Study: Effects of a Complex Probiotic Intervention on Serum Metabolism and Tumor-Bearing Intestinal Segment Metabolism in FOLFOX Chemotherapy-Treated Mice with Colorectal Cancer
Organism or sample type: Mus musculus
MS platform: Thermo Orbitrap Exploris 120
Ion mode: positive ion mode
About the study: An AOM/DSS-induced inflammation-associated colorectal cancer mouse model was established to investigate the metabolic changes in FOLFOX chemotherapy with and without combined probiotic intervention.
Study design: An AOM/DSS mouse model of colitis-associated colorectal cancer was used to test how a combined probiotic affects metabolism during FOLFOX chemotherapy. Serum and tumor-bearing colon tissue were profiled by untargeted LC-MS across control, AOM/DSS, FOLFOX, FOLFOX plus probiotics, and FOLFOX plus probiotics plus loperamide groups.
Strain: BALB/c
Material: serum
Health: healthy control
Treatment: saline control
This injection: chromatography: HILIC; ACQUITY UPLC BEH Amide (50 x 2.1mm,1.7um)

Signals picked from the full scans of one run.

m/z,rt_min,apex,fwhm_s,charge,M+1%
102.128,0.09,1.3e6,3,-,-
74.099,0.19,1.7e5,12,-,-
88.076,0.20,1.2e6,10,-,-
74.094,0.20,1.2e5,11,-,-
74.099,0.21,1.2e5,8,-,-
74.100,0.22,9.2e4,4,-,-
351.018,0.24,4.9e5,3,-,-
685.205,0.25,2.9e6,2,-,-
708.143,0.25,2.6e6,3,-,-
151.087,0.25,1.1e6,4,-,-
110.060,0.25,8.0e5,2,-,-
918.755,0.26,3.0e6,3,1,59
886.749,0.26,3.0e6,3,-,-
968.771,0.26,2.0e6,3,1,76
910.749,0.26,1.7e6,3,-,-
862.748,0.26,1.6e6,3,-,-
868.740,0.26,1.6e6,3,1,53
992.768,0.26,1.6e6,3,-,-
654.333,0.26,1.6e6,2,-,-
599.504,0.26,1.5e6,3,-,-
812.656,0.26,1.5e6,3,-,-
994.783,0.26,1.4e6,3,1,50
618.478,0.26,1.4e6,3,-,-
864.764,0.26,1.3e6,3,-,-
942.756,0.26,1.3e6,3,-,-
99.642,0.26,8.3e5,3,-,-
893.743,0.26,8.1e5,3,-,-
842.724,0.26,7.5e5,3,-,-
339.290,0.27,3.0e6,3,-,-
988.773,0.27,3.0e6,3,-,-
337.274,0.27,3.0e6,3,-,-
986.759,0.27,2.8e6,3,1,61
1014.788,0.27,2.3e6,3,1,56
313.274,0.27,2.3e6,3,-,-
383.368,0.27,2.1e6,3,-,-
846.755,0.27,2.0e6,3,1,45
383.332,0.27,1.9e6,3,-,-
226.180,0.27,1.8e6,3,-,-
844.740,0.27,1.7e6,3,1,68
848.771,0.27,1.4e6,3,1,59
335.022,0.27,9.7e5,4,-,-
367.337,0.27,8.4e5,5,-,-
397.381,0.28,2.0e6,3,-,-
99.092,0.28,4.6e5,6,-,-
326.254,0.29,1.4e6,3,-,-
309.227,0.30,1.2e6,5,-,-
740.521,0.30,6.4e5,5,-,-
312.238,0.30,5.5e5,6,-,-
733.557,0.31,3.0e6,2,-,-
724.527,0.31,1.8e6,3,-,-
750.539,0.31,1.7e6,5,-,-
850.667,0.31,1.4e6,3,-,-
81.619,0.31,1.4e6,3,-,-
748.616,0.31,1.0e6,3,-,-
748.581,0.31,8.5e5,3,-,-
766.535,0.31,6.8e5,3,-,-
848.559,0.32,2.5e6,3,1,54
768.553,0.32,2.2e6,3,-,-
764.603,0.32,1.7e6,3,-,-
720.590,0.32,1.6e6,3,-,-
87.625,0.32,1.3e6,3,-,-
87.736,0.32,9.9e5,3,-,-
88.958,0.32,8.2e5,3,-,-
795.571,0.32,8.1e5,4,-,-
716.522,0.32,5.9e5,3,-,-
809.651,0.33,3.0e6,3,-,-
754.575,0.33,2.8e6,4,1,42
284.331,0.33,2.1e6,3,-,-
251.185,0.33,2.1e6,5,-,-
757.623,0.33,1.3e6,3,-,-
804.594,0.33,1.1e6,4,-,-
728.559,0.33,9.7e5,3,-,-
802.670,0.33,9.2e5,3,-,-
842.661,0.33,6.7e5,3,-,-
833.651,0.33,6.7e5,3,-,-
717.593,0.33,6.7e5,3,-,-
90.186,0.33,4.8e5,3,-,-
689.560,0.35,1.7e6,3,1,43
874.786,0.35,1.3e6,3,-,-
78.175,0.35,1.1e6,3,-,-
901.805,0.35,7.4e5,3,1,83
90.410,0.35,6.2e5,3,-,-
215.125,0.35,3.6e5,3,-,-
235.108,0.35,3.5e5,4,-,-
74.060,0.35,2.5e5,10,-,-
295.212,0.36,1.2e6,5,-,-
259.152,0.36,1.2e6,4,-,-
565.363,0.36,6.9e5,3,-,-
437.374,0.36,5.8e5,3,1,45
876.798,0.36,5.3e5,3,-,-
172.133,0.37,1.3e6,5,-,-
193.143,0.37,9.3e5,5,-,-
216.196,0.37,6.9e5,3,-,-
758.642,0.37,6.0e5,3,-,-
90.091,0.37,5.9e5,13,-,-
347.222,0.37,5.4e5,4,-,-
446.400,0.37,4.7e5,8,-,-
776.233,0.37,4.5e5,5,1,58
629.196,0.37,3.3e5,3,-,-
554.176,0.37,3.2e5,3,-,-
